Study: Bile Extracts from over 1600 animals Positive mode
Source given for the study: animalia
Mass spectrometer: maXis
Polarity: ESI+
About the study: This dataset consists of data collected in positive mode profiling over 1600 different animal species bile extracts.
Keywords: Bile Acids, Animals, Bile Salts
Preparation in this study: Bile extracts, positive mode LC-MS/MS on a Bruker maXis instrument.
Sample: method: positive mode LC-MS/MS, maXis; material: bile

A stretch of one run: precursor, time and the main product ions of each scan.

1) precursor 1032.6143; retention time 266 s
mz,intensity
399.323,8
400.327,3
417.335,17
418.338,6
464.281,100
465.286,28
466.286,9
479.281,4
482.292,53
483.294,16
484.298,4
497.291,11
498.290,3
500.304,24
501.306,7
515.301,3
533.316,5
934.648,5
935.651,3
952.656,9
953.664,6
1032.609,3

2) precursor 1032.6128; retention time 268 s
mz,intensity
201.164,1
208.064,1
339.270,2
399.325,13
400.327,5
417.333,16
418.336,5
464.281,100
465.285,31
466.280,8
467.283,2
479.277,3
480.282,1
482.291,21
483.293,5
484.295,2
497.291,5
498.295,2
500.302,5
501.303,2
934.641,1
952.661,2

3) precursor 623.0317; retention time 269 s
mz,intensity
125.991,4
269.935,4
289.942,7
290.928,5
331.952,11
351.962,8
353.954,5
373.967,5
393.969,23
395.964,5
413.975,14
415.973,13
455.986,20
457.985,7
475.995,25
477.988,41
478.987,5
540.005,100
541.008,13
558.018,32
559.020,5
623.031,97

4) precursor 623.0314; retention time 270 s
mz,intensity
287.948,4
289.943,6
291.938,4
329.959,4
331.952,12
333.948,4
351.960,8
353.955,4
373.962,4
393.970,22
413.976,13
415.971,13
455.986,18
457.983,7
475.993,21
477.988,39
478.987,5
540.006,95
541.009,14
558.018,33
559.021,5
623.031,100

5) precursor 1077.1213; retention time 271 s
mz,intensity
399.324,39
400.329,13
417.335,100
418.337,31
457.329,24
470.383,20
475.340,38
479.282,31
497.293,75
498.295,26
515.301,24
533.311,35
534.317,12
550.338,20
555.295,56
556.306,21
905.711,16
985.672,43
986.676,27
1007.650,37
1008.658,25
1065.625,14

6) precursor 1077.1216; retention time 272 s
mz,intensity
399.324,32
417.336,100
418.339,28
435.346,15
457.328,23
470.381,13
475.337,39
479.283,30
497.291,75
498.296,21
515.301,20
533.312,36
534.320,13
550.342,21
555.297,46
556.305,24
905.710,14
967.658,14
985.667,39
986.672,26
1007.652,39
1008.655,21

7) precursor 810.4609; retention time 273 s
mz,intensity
399.324,78
400.328,25
417.334,100
418.337,29
419.341,4
435.346,7
457.328,32
458.330,10
459.336,3
470.381,10
471.388,3
475.338,72
476.342,26
477.343,3
479.280,17
480.283,7
497.292,33
498.296,9
515.301,6
533.316,6
555.296,21
556.303,11

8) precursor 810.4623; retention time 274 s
mz,intensity
399.325,71
400.327,23
401.333,4
417.335,100
418.339,25
419.341,4
435.337,5
457.327,32
458.329,9
470.384,14
475.337,75
476.340,17
477.344,5
479.282,16
480.285,7
497.292,29
498.293,10
515.300,7
533.315,9
550.335,4
555.296,25
556.302,7

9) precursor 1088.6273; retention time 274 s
mz,intensity
399.324,19
400.328,7
417.335,25
418.338,9
457.327,32
458.333,8
470.383,7
475.337,67
476.341,18
497.293,9
502.297,100
503.301,34
504.304,10
520.307,44
521.313,14
538.317,63
539.321,18
540.320,8
555.295,25
556.328,62
557.331,20
1007.654,7

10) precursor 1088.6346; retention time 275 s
mz,intensity
377.282,6
399.326,9
417.335,16
418.339,8
457.328,20
458.329,5
475.337,39
476.342,15
497.291,5
502.298,100
503.300,30
504.300,10
520.308,43
521.313,15
538.318,56
539.321,20
540.319,6
555.295,16
556.328,61
557.333,20
558.333,6
1007.651,6

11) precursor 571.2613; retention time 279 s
mz,intensity
184.070,2
187.150,2
213.168,3
227.162,2
253.195,2
349.290,2
377.288,3
399.328,3
455.283,2
475.324,2
475.346,3
491.315,3
492.331,2
500.198,2
502.293,6
503.300,3
517.205,2
518.296,2
535.243,2
553.240,8
554.254,5
571.264,100

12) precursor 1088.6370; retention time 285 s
mz,intensity
377.282,6
417.334,4
457.330,8
475.339,16
502.297,100
503.300,34
504.312,76
505.316,23
506.315,5
520.309,50
521.313,17
522.322,52
523.327,14
538.319,57
539.323,19
540.331,26
541.335,7
555.294,6
556.328,54
557.332,18
558.340,16
559.349,5

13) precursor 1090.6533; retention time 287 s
mz,intensity
379.298,3
475.338,3
502.298,21
503.302,7
504.313,100
505.316,32
506.313,9
507.316,2
520.308,13
521.309,4
522.323,74
523.327,24
524.325,7
538.320,11
539.321,3
540.333,33
541.337,12
542.331,4
556.330,9
557.335,3
558.346,19
559.348,6

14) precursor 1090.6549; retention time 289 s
mz,intensity
379.298,5
417.335,2
502.296,19
503.301,8
504.312,100
505.315,35
506.315,11
507.319,2
520.308,16
521.314,7
522.322,76
523.326,28
524.324,8
538.315,8
539.321,4
540.334,30
541.338,10
542.335,3
556.329,5
558.345,16
559.343,4
580.331,3

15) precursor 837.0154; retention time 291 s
mz,intensity
379.298,7
380.303,2
502.297,9
503.305,3
504.313,100
505.315,35
506.314,11
507.319,2
520.306,7
521.315,3
522.323,70
523.328,21
524.316,6
538.316,3
540.335,20
541.334,8
542.334,2
558.346,7
559.345,3
562.322,2
580.327,10
581.334,3

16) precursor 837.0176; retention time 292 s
mz,intensity
379.300,6
380.303,2
502.300,11
503.297,2
504.314,100
505.316,35
506.312,12
507.315,2
520.309,10
521.312,4
522.323,78
523.327,24
524.325,8
538.321,3
540.335,19
541.335,8
542.346,2
558.281,2
558.344,7
562.318,2
580.323,11
581.328,5

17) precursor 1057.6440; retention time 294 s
mz,intensity
379.302,10
464.284,26
465.285,6
482.296,5
502.295,54
503.297,15
504.189,4
504.315,100
505.317,40
506.313,8
520.310,54
521.314,17
522.323,93
523.329,24
524.325,9
538.316,17
539.309,5
540.331,20
541.343,7
556.318,5
558.342,6
580.329,7

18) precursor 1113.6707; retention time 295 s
mz,intensity
379.297,5
502.298,47
503.302,16
504.312,100
505.316,30
506.318,9
520.307,51
521.310,16
522.323,96
523.329,26
524.329,7
538.320,24
539.320,7
540.334,25
541.337,7
556.332,9
558.344,9
560.307,4
562.317,3
578.313,7
580.325,10
581.326,5

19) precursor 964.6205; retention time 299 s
mz,intensity
236.059,9
264.096,4
321.256,9
349.279,4
377.282,7
395.297,4
462.266,7
464.278,4
502.299,100
503.300,31
504.307,17
505.300,5
520.309,90
521.313,27
522.320,14
523.326,4
538.318,15
539.321,8
542.291,11
556.342,4
560.301,6
561.299,4

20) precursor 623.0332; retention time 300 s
mz,intensity
204.972,4
269.937,4
287.949,4
289.944,7
329.956,4
331.950,12
351.960,9
353.955,5
373.967,4
393.969,23
413.976,16
415.973,11
455.988,22
457.985,8
475.994,24
477.990,39
478.993,6
540.006,95
541.010,12
558.017,33
559.021,4
623.033,100

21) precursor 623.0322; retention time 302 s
mz,intensity
269.935,4
287.948,4
289.938,7
290.928,5
291.937,5
311.951,4
331.954,11
349.968,4
351.960,10
373.964,4
393.967,22
413.977,19
415.968,14
455.991,20
457.983,7
475.995,22
477.989,35
478.986,7
540.006,99
541.009,14
558.017,35
623.031,100

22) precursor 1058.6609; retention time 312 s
mz,intensity
201.163,1
351.302,1
354.171,1
379.298,4
380.301,1
401.342,1
459.345,2
462.265,1
504.312,100
505.316,32
506.325,46
507.329,14
508.329,4
522.324,22
523.326,7
524.335,7
525.338,2
539.300,1
540.333,9
541.335,3
542.346,2
562.315,1

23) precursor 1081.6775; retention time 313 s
mz,intensity
201.165,1
356.189,1
379.295,2
504.312,49
505.315,16
506.327,100
507.331,29
508.332,7
509.330,1
522.322,10
523.324,4
524.338,12
525.340,4
528.313,3
540.333,3
542.349,3
546.323,5
547.325,1
562.316,5
563.321,2
564.331,10
565.333,4

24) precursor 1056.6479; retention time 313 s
mz,intensity
201.163,1
356.186,1
379.298,2
381.315,2
401.339,1
441.331,2
459.343,3
462.272,1
463.284,2
481.297,3
504.313,37
505.316,12
506.327,100
507.331,28
508.330,6
522.321,8
523.327,2
524.338,10
525.341,3
539.301,2
540.328,2
542.348,2

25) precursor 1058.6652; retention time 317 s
mz,intensity
201.162,1
356.188,1
381.313,2
462.267,2
481.294,1
504.312,8
505.319,3
506.328,100
507.332,32
508.330,9
509.336,2
522.325,1
524.339,10
525.344,3
542.354,2

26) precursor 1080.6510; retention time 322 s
mz,intensity
504.314,8
505.318,2
506.328,100
507.332,23
508.332,5
522.326,3
524.340,32
525.343,7
526.339,1
540.336,2
542.350,9
543.355,2
546.321,2
564.334,10
565.335,3
566.341,1

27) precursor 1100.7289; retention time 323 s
mz,intensity
504.309,6
506.327,100
507.331,37
508.329,10
518.329,3
520.321,4
522.320,4
524.336,24
525.338,8
528.313,20
529.316,4
542.346,7
543.350,3
544.313,3
546.323,25
547.330,4
562.315,9
563.322,5
564.334,54
565.338,10
586.317,13
587.321,3

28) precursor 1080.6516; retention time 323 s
mz,intensity
504.312,6
505.316,2
506.328,100
507.331,24
508.330,5
522.326,3
523.330,1
524.338,33
525.342,7
526.344,2
540.334,1
542.350,10
543.355,2
546.323,1
564.332,10
565.337,3
566.334,1

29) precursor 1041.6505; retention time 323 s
mz,intensity
184.074,2
201.171,2
215.176,2
356.182,2
424.240,2
464.284,10
465.280,3
468.301,2
504.318,5
505.318,2
506.329,100
507.223,2
507.333,32
508.329,8
509.297,2
524.335,8
525.339,3
528.312,2
546.318,2
564.331,4
580.294,2
586.307,2

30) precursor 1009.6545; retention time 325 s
mz,intensity
104.107,15
161.133,4
184.071,26
185.071,3
201.166,4
250.112,3
381.308,3
450.295,5
468.304,100
469.307,27
470.307,3
490.273,5
490.308,5
506.239,5
506.329,89
507.331,37
508.329,15
509.332,3
524.334,12
528.305,5
564.321,5
586.304,3

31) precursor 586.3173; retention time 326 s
mz,intensity
104.108,8
105.077,2
156.081,2
158.105,1
184.073,47
185.057,1
185.076,4
199.023,4
201.157,2
255.205,2
411.302,2
441.339,2
544.276,2
547.164,2
547.290,2
568.314,3
569.301,2
570.369,2
580.314,2
583.363,2
584.287,8
586.312,100

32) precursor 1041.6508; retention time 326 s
mz,intensity
184.077,4
201.162,3
359.256,51
360.258,10
381.309,3
464.283,15
500.276,13
501.280,5
504.306,4
506.202,4
506.327,100
507.331,37
508.330,10
509.325,3
522.268,5
523.264,3
524.340,10
528.302,3
546.326,4
564.333,6
580.291,3
586.317,4

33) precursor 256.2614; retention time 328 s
mz,intensity
95.080,10
96.091,9
98.977,7
107.983,7
109.102,9
119.067,7
123.136,8
126.022,9
130.077,6
131.090,12
145.089,5
148.125,6
152.988,5
156.092,7
198.136,7
208.131,6
212.238,6
219.126,6
226.232,8
238.249,11
239.252,9
256.261,100

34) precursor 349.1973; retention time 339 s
mz,intensity
107.085,5
121.098,6
124.040,3
125.002,6
126.004,4
145.102,3
157.075,3
161.098,3
181.100,3
184.073,11
225.226,3
255.216,7
261.084,3
274.189,3
320.260,8
334.288,6
349.199,100

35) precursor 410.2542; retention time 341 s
mz,intensity
105.070,2
107.084,2
121.101,3
125.003,4
136.051,2
138.065,2
184.072,100
185.079,6
186.080,2
208.168,2
221.225,2
250.192,8
251.189,3
278.125,2
278.185,50
279.188,7
306.214,2
316.199,2
334.213,9
335.217,4
351.247,4
352.226,20

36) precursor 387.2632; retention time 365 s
mz,intensity
114.065,7
121.101,5
125.001,8
133.101,5
147.115,7
149.127,4
184.073,100
185.077,7
201.163,6
205.191,4
213.164,6
215.174,4
250.189,14
255.211,7
278.184,40
279.188,10
334.214,15
352.223,16
353.228,4
367.333,8
368.344,4
385.345,5

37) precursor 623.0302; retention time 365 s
mz,intensity
184.073,34
204.972,6
289.940,8
290.929,5
329.954,6
331.956,8
351.955,9
353.956,6
373.961,7
393.972,19
413.979,18
415.973,16
455.988,22
457.978,7
475.941,5
475.997,21
477.990,46
540.007,100
541.001,15
558.018,31
559.010,5
623.032,94

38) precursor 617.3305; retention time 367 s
mz,intensity
104.111,2
135.118,2
140.062,1
180.076,2
184.072,16
199.019,1
353.973,1
413.962,2
441.111,1
441.296,100
442.164,2
442.296,32
443.256,1
443.307,5
444.314,1
455.992,2
477.985,2
539.996,2
558.015,2
559.275,4
560.270,2
617.334,14

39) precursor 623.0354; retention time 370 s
mz,intensity
184.074,19
269.930,5
283.020,9
289.940,5
290.927,5
329.952,5
331.950,12
351.952,9
353.953,8
393.969,21
395.965,7
413.977,17
415.969,14
455.984,17
457.981,7
475.991,22
477.989,33
540.008,100
541.006,10
558.017,35
559.018,5
623.034,98

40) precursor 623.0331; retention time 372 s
mz,intensity
184.073,12
265.004,9
283.018,12
289.937,7
290.928,7
331.952,14
339.286,11
351.961,7
393.970,25
395.968,8
413.978,10
415.971,13
441.237,8
455.986,22
475.993,28
477.990,43
540.005,96
541.002,10
557.962,7
558.017,38
621.303,14
623.031,100

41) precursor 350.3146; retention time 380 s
mz,intensity
112.081,1
114.070,1
124.045,1
126.067,6
127.063,1
138.066,1
139.073,11
140.077,3
178.117,1
184.073,4
264.263,2
267.289,1
278.286,1
280.242,1
280.294,4
281.296,1
308.292,1
322.320,3
323.318,1
348.238,1
348.293,1
350.313,100

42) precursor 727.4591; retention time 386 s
mz,intensity
184.075,1
542.496,1
641.342,1
727.460,100

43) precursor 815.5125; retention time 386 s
mz,intensity
133.084,1
184.072,8
185.081,1
487.275,1
815.513,100

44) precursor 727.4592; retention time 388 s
mz,intensity
184.073,1
542.497,1
727.459,100

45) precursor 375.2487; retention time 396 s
mz,intensity
95.086,4
109.100,5
117.070,5
139.073,5
147.115,11
159.111,4
171.118,4
173.135,7
184.076,7
185.138,5
187.111,4
187.150,4
202.173,4
215.186,4
225.164,5
249.101,6
258.199,4
265.172,5
268.269,4
285.224,10
373.243,4
375.247,100

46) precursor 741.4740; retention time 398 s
mz,intensity
124.994,1
159.012,2
184.071,20
185.077,2
186.077,2
313.186,3
355.241,1
363.215,2
363.265,1
364.262,2
364.330,16
365.219,2
365.271,2
365.334,5
367.238,1
375.245,2
386.313,4
387.318,2
399.175,1
399.217,4
560.263,2
741.478,100

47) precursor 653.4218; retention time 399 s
mz,intensity
147.992,1
184.073,9
185.076,1
199.072,1
206.134,1
209.145,1
215.086,1
217.140,1
243.115,1
278.186,1
287.143,1
305.245,1
322.185,1
322.237,1
326.237,1
328.131,1
351.248,2
364.331,1
493.291,1
511.382,2
593.267,1
653.422,100

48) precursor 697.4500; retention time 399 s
mz,intensity
114.065,1
120.074,1
121.107,1
133.086,1
184.072,12
212.075,1
286.150,1
292.133,1
306.228,1
351.246,1
352.239,1
364.326,1
367.227,3
369.187,1
369.223,1
369.266,1
371.123,1
386.315,1
393.298,1
399.213,1
513.332,1
697.449,100

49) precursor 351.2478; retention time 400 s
mz,intensity
95.047,6
98.981,5
99.081,5
125.000,7
126.010,5
126.065,8
159.094,5
184.073,100
185.074,5
210.157,6
264.269,43
265.237,5
265.270,10
280.300,6
308.295,6
312.165,6
328.178,5
349.234,9
349.300,6
351.243,27

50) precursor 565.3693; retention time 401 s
mz,intensity
104.104,2
105.111,1
135.116,1
146.980,1
148.005,2
184.073,12
185.075,1
199.089,1
207.996,1
216.098,1
271.158,1
331.176,1
341.305,1
391.316,2
449.327,1
465.249,1
475.283,1
476.300,1
483.261,1
529.301,1
563.431,1
565.370,100

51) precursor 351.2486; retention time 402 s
mz,intensity
104.110,6
125.003,9
134.044,9
136.077,6
139.075,8
141.070,6
143.014,9
184.073,100
184.135,6
185.068,6
264.267,71
265.272,14
280.293,7
326.970,5

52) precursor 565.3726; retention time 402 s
mz,intensity
104.111,2
127.035,1
133.098,1
148.003,2
155.086,1
184.073,12
185.076,3
200.049,1
287.145,1
303.150,1
368.356,1
369.346,1
391.252,1
391.314,1
465.235,1
475.278,1
476.244,1
507.243,1
528.309,2
534.952,1
562.266,1
565.370,100

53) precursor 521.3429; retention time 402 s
mz,intensity
104.106,3
124.999,2
145.098,1
148.005,5
155.066,1
161.125,1
171.062,2
184.073,28
185.070,2
199.148,1
200.100,1
243.117,1
246.109,1
258.099,1
381.179,1
381.338,2
460.245,1
475.283,1
486.267,4
487.267,1
518.296,1
521.345,100

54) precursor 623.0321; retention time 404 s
mz,intensity
184.074,14
265.011,8
283.021,14
287.945,6
289.937,9
290.926,7
331.947,15
341.304,13
351.960,9
393.973,24
411.980,6
413.974,12
415.967,17
443.251,6
455.988,24
475.993,25
477.991,42
540.005,100
541.011,16
558.019,38
559.004,7
623.030,94

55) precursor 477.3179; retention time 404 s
mz,intensity
107.094,1
109.101,1
125.001,2
127.037,2
148.007,2
151.076,1
171.063,2
173.138,3
184.073,12
185.064,1
188.068,3
199.090,2
208.138,2
215.080,3
308.316,2
337.157,3
360.237,1
360.296,5
377.174,2
418.297,1
446.373,2
477.317,100

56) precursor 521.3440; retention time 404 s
mz,intensity
104.072,1
104.106,6
124.995,2
127.035,1
148.002,12
155.069,2
165.081,1
184.073,35
185.078,2
199.022,1
341.300,2
360.256,2
381.165,3
381.189,2
381.332,2
421.216,3
459.254,2
486.263,10
487.250,2
487.289,3
504.278,2
521.345,100

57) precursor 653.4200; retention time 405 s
mz,intensity
105.059,2
184.075,16
185.128,2
192.052,2
219.101,2
262.906,2
284.953,2
317.089,2
318.120,2
323.192,2
325.234,2
333.232,2
337.272,2
339.252,3
452.325,2
492.843,2
512.250,2
544.234,2
544.267,2
545.263,3
650.437,2
653.424,100

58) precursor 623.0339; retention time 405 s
mz,intensity
184.071,12
283.018,13
289.940,8
290.927,6
331.956,14
341.307,12
349.964,6
351.960,6
353.957,7
393.973,15
413.978,18
415.971,14
455.982,18
457.981,6
475.992,24
477.923,5
477.984,34
478.977,5
540.007,100
541.013,10
558.018,34
623.035,84

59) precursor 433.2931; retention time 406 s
mz,intensity
127.041,4
135.081,4
137.045,5
141.053,4
157.095,4
184.073,19
199.002,3
245.228,4
257.196,4
293.130,9
305.220,4
326.972,4
344.970,21
345.982,11
346.972,10
364.327,8
376.341,6
400.331,7
402.336,6
403.357,6
416.026,4
433.291,100

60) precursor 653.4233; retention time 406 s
mz,intensity
114.093,3
125.002,3
163.153,3
177.122,3
184.073,56
228.081,3
230.973,3
244.977,4
265.171,4
317.114,6
335.249,3
340.088,3
343.213,3
351.250,4
355.197,3
377.206,3
379.279,3
398.228,3
516.262,3
591.262,3
634.357,4
653.424,100

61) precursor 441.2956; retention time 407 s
mz,intensity
95.080,3
96.091,3
135.111,2
136.934,2
147.101,2
175.149,2
184.076,11
185.053,2
216.989,2
243.207,2
276.124,2
287.253,2
365.321,2
408.337,3
439.318,4
441.295,100

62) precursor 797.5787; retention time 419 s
mz,intensity
124.996,2
146.981,4
184.072,100
185.072,3
226.957,2
273.168,2
391.236,3
394.273,2
395.301,2
419.274,3
543.490,2
596.483,2
613.424,2
614.277,3
614.389,3
614.505,52
615.512,26
616.510,5
725.532,2
738.508,10
739.496,4
797.574,13

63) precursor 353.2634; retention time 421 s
mz,intensity
96.081,4
109.105,4
125.000,16
126.051,3
143.012,4
184.074,100
185.075,6
256.281,3
264.263,48
265.266,7
351.307,5
